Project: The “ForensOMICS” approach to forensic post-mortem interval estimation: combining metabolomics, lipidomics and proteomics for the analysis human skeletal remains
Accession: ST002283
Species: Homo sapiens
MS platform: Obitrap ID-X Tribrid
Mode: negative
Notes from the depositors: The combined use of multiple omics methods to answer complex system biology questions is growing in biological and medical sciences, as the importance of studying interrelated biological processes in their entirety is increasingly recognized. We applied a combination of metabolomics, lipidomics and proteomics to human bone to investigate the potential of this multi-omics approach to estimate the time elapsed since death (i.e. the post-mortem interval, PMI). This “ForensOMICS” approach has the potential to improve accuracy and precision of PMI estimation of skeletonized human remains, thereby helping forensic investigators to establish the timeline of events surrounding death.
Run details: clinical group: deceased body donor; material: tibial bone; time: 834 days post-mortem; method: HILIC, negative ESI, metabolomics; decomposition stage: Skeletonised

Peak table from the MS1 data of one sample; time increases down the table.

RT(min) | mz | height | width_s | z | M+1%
7.54 | 673.560 | 4.9e4 | 5 | - | -
7.54 | 547.508 | 4.6e4 | 14 | 1 | 51
7.54 | 860.645 | 3.6e4 | 6 | 1 | 60
7.55 | 709.560 | 4.0e4 | 5 | 1 | 68
7.55 | 869.596 | 3.2e4 | 6 | - | -
7.55 | 656.823 | 2.9e4 | 52 | - | -
7.56 | 827.625 | 7.7e4 | 5 | 1 | 45
7.56 | 690.506 | 5.9e4 | 5 | - | -
7.56 | 870.598 | 3.4e4 | 5 | - | -
7.56 | 512.876 | 2.9e4 | 29 | - | -
7.57 | 776.957 | 9.4e4 | 6 | 2 | 94
7.57 | 810.950 | 3.8e4 | 7 | 2 | 104
7.59 | 884.735 | 6.4e4 | 5 | 1 | 50
7.59 | 730.573 | 3.8e4 | 6 | - | -
7.60 | 1089.239 | 1.0e5 | 5 | 1 | 92
7.60 | 1117.258 | 8.5e4 | 5 | 1 | 95
7.60 | 1116.257 | 7.4e4 | 5 | - | -
7.60 | 886.460 | 3.8e4 | 30 | - | -
7.61 | 742.537 | 1.5e5 | 6 | 1 | 44
7.61 | 716.521 | 1.2e5 | 6 | 1 | 44
7.62 | 589.445 | 5.0e4 | 5 | 1 | 30
7.62 | 735.576 | 4.3e4 | 6 | 1 | 50
7.63 | 853.641 | 6.7e4 | 5 | 1 | 48
7.63 | 761.591 | 5.5e4 | 8 | - | -
7.63 | 789.562 | 3.6e4 | 5 | - | -
7.64 | 497.298 | 1.5e5 | 5 | 1 | 40
7.64 | 887.461 | 3.0e4 | 10 | - | -
7.64 | 955.649 | 2.8e4 | 17 | - | -
7.65 | 829.582 | 2.8e4 | 4 | - | -
7.66 | 648.368 | 1.2e5 | 43 | - | -
7.66 | 600.520 | 6.8e4 | 2 | - | -
7.66 | 601.524 | 5.6e4 | 4 | - | -
7.66 | 705.578 | 5.4e4 | 4 | - | -
7.66 | 484.329 | 4.9e4 | 22 | - | -
7.66 | 709.361 | 4.1e4 | 13 | - | -
7.66 | 681.505 | 3.9e4 | 24 | - | -
7.67 | 590.489 | 8.2e4 | 5 | 1 | 46
7.67 | 824.540 | 4.5e4 | 8 | 1 | 58
7.67 | 617.509 | 3.9e4 | 6 | - | -
7.67 | 570.464 | 3.9e4 | 5 | - | -
7.68 | 599.524 | 8.1e4 | 2 | - | -
7.68 | 832.561 | 3.0e4 | 8 | - | -
7.69 | 707.592 | 1.1e5 | 5 | 1 | 35
7.69 | 580.493 | 9.0e4 | 5 | 1 | 40
7.69 | 723.533 | 6.3e4 | 6 | 1 | 61
7.70 | 700.490 | 7.7e4 | 7 | 1 | 45
7.70 | 689.392 | 6.8e4 | 20 | - | -
7.70 | 795.542 | 6.1e4 | 5 | - | -
7.70 | 578.552 | 5.9e4 | 3 | - | -
7.70 | 621.471 | 5.0e4 | 5 | - | -
7.70 | 583.213 | 3.6e4 | 27 | - | -
7.71 | 842.723 | 3.3e4 | 3 | - | -
7.71 | 724.870 | 3.2e4 | 8 | - | -
7.72 | 718.483 | 1.1e5 | 3 | 1 | 26
7.72 | 640.466 | 6.1e4 | 5 | 1 | 60
7.73 | 648.487 | 1.6e5 | 6 | 1 | 44
7.73 | 688.390 | 1.4e5 | 57 | - | -
7.73 | 595.485 | 1.4e5 | 6 | 1 | 46
7.73 | 634.472 | 9.8e4 | 5 | 1 | 40
7.73 | 712.466 | 9.4e4 | 5 | 1 | 49
7.73 | 830.685 | 8.5e4 | 5 | 1 | 64
7.73 | 656.883 | 5.3e4 | 47 | - | -
7.74 | 694.491 | 1.6e5 | 6 | 1 | 53
7.74 | 616.428 | 1.5e5 | 7 | 1 | 43
7.74 | 748.574 | 1.1e5 | 5 | 1 | 61
7.74 | 626.537 | 1.0e5 | 6 | 1 | 51
7.74 | 690.532 | 6.9e4 | 5 | - | -
7.74 | 661.399 | 3.5e4 | 8 | - | -
7.74 | 577.486 | 3.5e4 | 6 | - | -
7.74 | 690.390 | 3.5e4 | 8 | - | -
7.74 | 458.877 | 3.4e4 | 39 | - | -
7.75 | 772.592 | 1.0e5 | 5 | 1 | 53
7.75 | 634.515 | 9.5e4 | 6 | - | -
7.75 | 636.515 | 4.7e4 | 5 | - | -
7.75 | 708.454 | 3.7e4 | 5 | - | -
7.75 | 444.889 | 3.1e4 | 11 | - | -
7.75 | 612.518 | 2.9e4 | 5 | - | -
7.76 | 718.853 | 6.4e4 | 21 | - | -
7.76 | 661.535 | 3.5e4 | 5 | - | -
7.76 | 712.532 | 3.2e4 | 5 | - | -
7.76 | 468.895 | 3.0e4 | 16 | - | -
7.77 | 706.818 | 2.9e4 | 21 | - | -
7.78 | 635.519 | 5.2e4 | 4 | - | -
7.78 | 845.599 | 5.2e4 | 7 | 1 | 58
7.78 | 851.598 | 3.5e4 | 6 | - | -
7.78 | 783.574 | 3.2e4 | 12 | - | -
7.78 | 822.610 | 2.9e4 | 9 | - | -
7.79 | 818.588 | 4.7e4 | 7 | 1 | 61
7.80 | 658.560 | 3.6e4 | 4 | - | -
7.80 | 890.618 | 3.5e4 | 4 | - | -
7.81 | 466.171 | 1.1e5 | 5 | 1 | 26
7.81 | 492.187 | 3.8e4 | 5 | - | -
7.81 | 512.176 | 3.1e4 | 8 | - | -
7.82 | 731.601 | 6.7e4 | 5 | 1 | 61
7.82 | 602.502 | 5.5e4 | 10 | - | -
7.82 | 873.666 | 3.9e4 | 5 | 1 | 47
7.82 | 721.572 | 3.1e4 | 4 | - | -
7.82 | 642.444 | 3.0e4 | 4 | - | -
7.83 | 647.535 | 4.7e4 | 6 | - | -
7.83 | 648.534 | 3.8e4 | 5 | - | -
7.83 | 1055.660 | 3.3e4 | 5 | - | -
7.83 | 644.443 | 3.2e4 | 4 | - | -
7.84 | 830.588 | 8.3e4 | 5 | 1 | 42
7.84 | 983.845 | 6.9e4 | 5 | 1 | 64
7.84 | 844.413 | 6.4e4 | 10 | - | -
7.84 | 919.596 | 6.1e4 | 7 | 1 | 65
7.84 | 862.638 | 4.8e4 | 5 | - | -
7.84 | 698.583 | 4.1e4 | 6 | 1 | 57
7.84 | 844.603 | 4.0e4 | 6 | - | -
7.84 | 879.594 | 3.8e4 | 5 | 1 | 60
7.84 | 781.568 | 3.7e4 | 2 | - | -
7.84 | 747.543 | 3.7e4 | 4 | - | -
7.85 | 1009.861 | 1.0e5 | 5 | 1 | 78
7.85 | 708.612 | 7.6e4 | 6 | 1 | 43
7.85 | 605.475 | 6.9e4 | 6 | - | -
7.85 | 877.550 | 5.5e4 | 8 | 1 | 67
7.85 | 730.538 | 4.8e4 | 5 | 1 | 31
7.85 | 967.814 | 4.5e4 | 5 | - | -
7.85 | 873.608 | 4.2e4 | 35 | - | -
7.85 | 755.351 | 4.2e4 | 34 | - | -
7.85 | 774.375 | 3.0e4 | 12 | - | -
7.85 | 725.603 | 2.8e4 | 5 | - | -
7.86 | 761.447 | 5.2e4 | 5 | - | -
7.86 | 897.420 | 4.2e4 | 4 | - | -
7.87 | 583.491 | 1.5e5 | 6 | 1 | 48
7.87 | 618.521 | 1.3e5 | 5 | 1 | 49
7.87 | 699.477 | 1.2e5 | 6 | - | -
7.87 | 895.775 | 1.0e5 | 5 | 1 | 52
7.87 | 693.460 | 9.3e4 | 5 | 1 | 31
7.87 | 673.461 | 5.9e4 | 5 | 1 | 53
7.87 | 829.434 | 5.2e4 | 6 | 1 | 53
7.87 | 869.760 | 5.2e4 | 5 | 1 | 62
7.87 | 643.356 | 4.8e4 | 3 | - | -
7.87 | 748.550 | 4.3e4 | 5 | - | -
7.87 | 767.463 | 3.5e4 | 5 | 1 | 63
7.87 | 803.418 | 3.2e4 | 6 | - | -
7.87 | 607.455 | 3.1e4 | 5 | - | -
7.87 | 965.407 | 3.0e4 | 5 | - | -
7.87 | 835.450 | 3.0e4 | 5 | - | -
7.88 | 545.455 | 1.5e5 | 4 | - | -
7.88 | 639.558 | 1.1e5 | 5 | - | -
7.88 | 666.576 | 8.8e4 | 5 | 1 | 33
7.88 | 836.616 | 7.2e4 | 7 | - | -
7.88 | 749.549 | 5.2e4 | 7 | - | -
7.88 | 667.445 | 4.5e4 | 6 | 1 | 54
7.88 | 742.528 | 3.4e4 | 7 | 1 | 63
7.88 | 581.431 | 2.9e4 | 5 | - | -
7.88 | 735.431 | 2.8e4 | 6 | - | -
7.88 | 968.817 | 2.8e4 | 5 | - | -
7.89 | 560.347 | 1.1e5 | 42 | - | -
7.89 | 789.610 | 8.2e4 | 5 | 1 | 48
7.89 | 942.777 | 3.9e4 | 6 | 1 | 76
7.89 | 689.447 | 2.9e4 | 6 | - | -
7.90 | 635.571 | 9.3e4 | 10 | 1 | 40
7.90 | 625.542 | 3.4e4 | 9 | - | -
7.91 | 546.459 | 6.0e4 | 4 | - | -
7.91 | 617.585 | 3.2e4 | 4 | - | -
7.91 | 652.560 | 3.1e4 | 9 | - | -
7.92 | 604.456 | 1.2e5 | 5 | 1 | 33
7.92 | 356.279 | 7.3e4 | 6 | 1 | 23
7.92 | 705.531 | 5.7e4 | 5 | 1 | 39
7.94 | 640.550 | 1.0e5 | 5 | 1 | 59
7.94 | 841.641 | 3.4e4 | 6 | - | -
7.95 | 412.121 | 6.9e4 | 22 | 1 | 30
7.95 | 630.521 | 4.9e4 | 6 | 1 | 54
7.95 | 531.440 | 3.9e4 | 5 | 1 | 30
7.95 | 714.841 | 2.8e4 | 31 | - | -
7.97 | 603.482 | 4.4e4 | 5 | - | -
7.98 | 898.750 | 7.7e4 | 5 | 1 | 62
7.98 | 688.571 | 3.6e4 | 8 | 1 | 42
7.98 | 815.625 | 2.8e4 | 4 | - | -
7.98 | 604.506 | 2.8e4 | 5 | - | -
7.99 | 661.552 | 6.1e4 | 5 | 1 | 40
7.99 | 614.534 | 4.8e4 | 4 | - | -
8.00 | 488.890 | 3.5e4 | 3 | - | -
8.00 | 710.363 | 2.9e4 | 24 | - | -
8.01 | 586.495 | 9.5e4 | 5 | 1 | 42
8.01 | 471.382 | 6.2e4 | 6 | 1 | 39
8.01 | 835.551 | 5.8e4 | 5 | - | -
8.01 | 613.513 | 4.6e4 | 6 | - | -
8.01 | 893.608 | 3.9e4 | 7 | - | -
8.01 | 638.534 | 3.0e4 | 3 | - | -
8.01 | 675.601 | 2.9e4 | 10 | - | -
8.02 | 930.775 | 4.5e4 | 4 | 1 | 60
8.02 | 895.776 | 4.2e4 | 6 | - | -
8.02 | 685.560 | 4.0e4 | 5 | - | -
8.02 | 1009.862 | 3.3e4 | 3 | - | -
8.03 | 652.511 | 1.5e5 | 5 | 1 | 46
8.03 | 609.507 | 1.0e5 | 6 | 1 | 62
8.03 | 881.541 | 6.4e4 | 5 | 1 | 80
8.03 | 675.531 | 4.6e4 | 6 | 1 | 41
8.03 | 827.586 | 3.7e4 | 6 | - | -
8.04 | 598.514 | 9.0e4 | 3 | 1 | 35
8.04 | 695.501 | 7.7e4 | 6 | - | -
8.04 | 722.406 | 6.6e4 | 59 | - | -
8.04 | 696.504 | 6.1e4 | 5 | 1 | 29
8.04 | 623.534 | 5.9e4 | 5 | 1 | 45
8.04 | 806.577 | 3.7e4 | 4 | 1 | 55
8.04 | 678.533 | 3.0e4 | 4 | - | -
8.04 | 618.444 | 3.0e4 | 3 | - | -
